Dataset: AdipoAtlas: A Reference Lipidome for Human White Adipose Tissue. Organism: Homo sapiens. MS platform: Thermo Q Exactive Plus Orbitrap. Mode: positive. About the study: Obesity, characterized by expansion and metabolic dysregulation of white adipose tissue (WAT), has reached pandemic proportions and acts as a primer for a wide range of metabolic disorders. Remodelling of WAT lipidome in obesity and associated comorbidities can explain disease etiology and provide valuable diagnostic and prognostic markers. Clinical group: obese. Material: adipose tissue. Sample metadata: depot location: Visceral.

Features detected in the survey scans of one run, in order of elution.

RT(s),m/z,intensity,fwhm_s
101,463.342,1.2e6,15
101,278.186,8.2e5,7
101,905.594,7.4e5,19
101,470.350,5.9e5,13
101,506.361,5.5e5,11
101,781.040,5.3e5,6
101,285.134,2.8e5,19
101,460.311,2.6e5,8
101,198.996,2.5e5,27
101,227.212,2.3e5,12
101,503.261,2.1e5,23
101,160.108,3.7e5,9
101,218.211,3.5e5,15
101,330.250,3.2e5,12
101,491.876,2.2e5,10
102,185.117,3.4e5,5
102,214.084,3.0e5,8
102,279.144,2.5e5,7
102,317.100,3.6e5,7
102,767.526,2.8e5,18
102,214.095,2.4e5,7
103,301.126,1.0e6,6
103,780.538,5.3e5,16
103,199.096,3.5e5,8
103,244.227,2.7e5,16
103,202.155,2.1e5,27
103,324.202,2.0e5,9
103,233.165,2.3e5,12
104,492.345,1.5e6,12
104,534.858,9.1e5,16
104,464.261,6.8e5,20
104,766.523,6.6e5,22
104,171.101,5.0e5,3
104,499.335,4.6e5,21
104,511.303,4.2e5,10
104,513.387,3.3e5,12
104,493.292,3.1e5,12
105,527.403,6.5e5,12
105,367.207,4.4e5,12
105,418.264,2.8e5,15
105,781.542,2.6e5,15
106,166.072,3.9e5,11
106,767.024,6.5e5,21
106,456.335,2.9e5,13
106,205.994,2.9e5,48
106,201.002,2.3e5,56
106,499.837,2.2e5,29
106,599.272,2.2e5,24
106,414.336,2.1e5,17
107,169.086,1.1e6,9
107,171.101,5.5e5,4
107,502.348,5.0e5,11
107,220.127,2.9e5,20
107,485.356,8.0e5,14
107,185.117,2.9e5,2
108,340.196,1.5e6,6
108,153.091,4.4e5,24
108,158.027,2.6e6,66
108,157.086,1.8e6,11
108,527.904,4.4e5,13
108,169.108,3.4e5,3
108,214.084,3.0e5,9
108,214.095,2.5e5,9
109,151.098,2.5e6,2
109,153.113,2.0e6,3
109,163.098,1.8e6,3
109,165.113,1.8e6,2
109,192.124,9.6e5,2
109,167.129,9.4e5,3
109,190.109,9.1e5,2
109,565.283,8.8e5,19
109,176.093,8.5e5,3
109,177.113,6.5e5,2
109,161.082,6.3e5,3
109,180.124,6.3e5,3
109,179.129,6.2e5,3
109,175.098,4.9e5,4
109,206.140,4.8e5,4
109,217.120,4.8e5,3
109,219.135,4.1e5,4
109,167.093,4.0e5,2
109,208.156,3.2e5,3
109,189.113,2.4e5,4
109,216.088,1.1e6,13
109,185.117,4.0e5,4
109,544.385,3.8e5,6
109,502.850,3.0e5,11
110,197.078,6.4e5,11
110,171.101,5.2e5,3
110,485.857,4.6e5,13
110,293.191,3.7e5,15
110,570.886,2.7e5,13
110,817.069,2.6e5,21
110,409.314,2.4e5,5
110,338.622,2.2e5,9
110,513.889,2.1e5,13
110,563.698,2.1e5,4
110,323.472,3.0e5,11
110,409.345,2.9e5,2
110,356.352,2.8e5,9
110,584.400,2.6e5,15
110,163.967,2.4e5,45
111,325.113,1.7e6,13
111,648.449,3.8e5,13
111,561.331,2.0e6,19
111,834.681,1.8e6,5
111,391.320,8.5e5,5
111,521.348,6.2e5,22
111,492.363,5.7e5,13
111,447.287,5.5e5,6
111,648.380,5.1e5,19
111,467.384,4.9e5,7
111,289.092,4.8e5,12
111,570.385,4.3e5,14
111,198.097,3.9e5,10
111,307.227,3.7e5,6
111,293.211,3.4e5,5
111,335.258,2.8e5,6
111,179.107,2.6e5,8
111,265.180,2.6e5,6
111,422.774,2.5e5,7
111,474.282,2.5e5,17
111,320.958,2.3e5,39
111,559.315,2.3e5,7
111,340.284,2.2e5,15
111,323.723,2.1e5,4
111,563.364,2.1e5,7
111,547.304,2.1e5,5
112,454.389,1.7e6,5
112,365.105,1.3e6,13
112,788.536,7.6e5,22
112,165.091,7.2e5,6
112,343.123,6.0e5,11
112,708.613,5.9e5,12
112,802.551,5.4e5,19
112,151.075,5.1e5,6
112,177.091,4.5e5,6
112,839.636,3.9e5,4
112,426.357,3.9e5,4
112,321.242,3.7e5,6
112,279.195,3.4e5,6
112,259.081,2.4e5,13
112,336.567,2.4e5,12
112,449.327,2.3e5,13
112,163.075,2.3e5,7
112,499.371,2.3e5,8
112,191.107,2.1e5,8
112,694.597,2.0e5,10
112,219.124,2.2e6,21
112,576.341,4.0e5,7
112,816.567,3.7e5,20
112,495.340,2.6e5,7
112,251.164,2.6e5,7
112,423.025,2.6e5,6
112,307.102,2.2e5,13
113,358.368,5.9e5,7
113,803.053,5.1e5,17
113,171.101,4.3e5,3
113,163.060,3.3e5,11
113,214.084,2.7e5,15
113,366.109,2.2e5,10
113,535.298,2.2e5,20
113,400.357,2.1e5,22
114,407.315,1.3e6,6
114,478.312,8.2e5,11
114,648.951,3.0e5,12
114,482.265,2.8e5,12
114,696.613,2.4e5,6
114,161.968,8.5e5,82
114,185.117,5.9e5,7
114,214.095,2.7e5,9
114,270.279,2.4e5,51
115,165.051,1.4e6,30
115,556.369,1.0e6,17
115,789.539,3.4e5,17
115,1106.755,2.0e5,26
115,1108.771,4.7e5,19
115,1134.787,4.3e5,24
115,521.850,3.7e5,22
115,528.374,3.2e5,12
115,478.348,2.4e5,11
115,420.332,2.4e5,10
115,166.097,2.4e5,28
116,170.117,8.9e5,6
116,199.039,2.6e6,33
116,340.259,2.2e6,29
116,481.262,1.2e6,12
116,789.037,6.7e5,17
116,497.236,4.0e5,13
116,188.128,3.9e5,6
116,352.231,3.5e5,6
116,459.279,2.3e5,12
116,281.986,2.3e5,6
117,514.358,1.0e6,13
117,330.336,5.9e5,7
117,171.101,5.7e5,4
117,709.616,3.2e5,10
117,468.971,3.1e5,6
117,839.082,2.9e5,4
117,1136.801,2.6e5,18
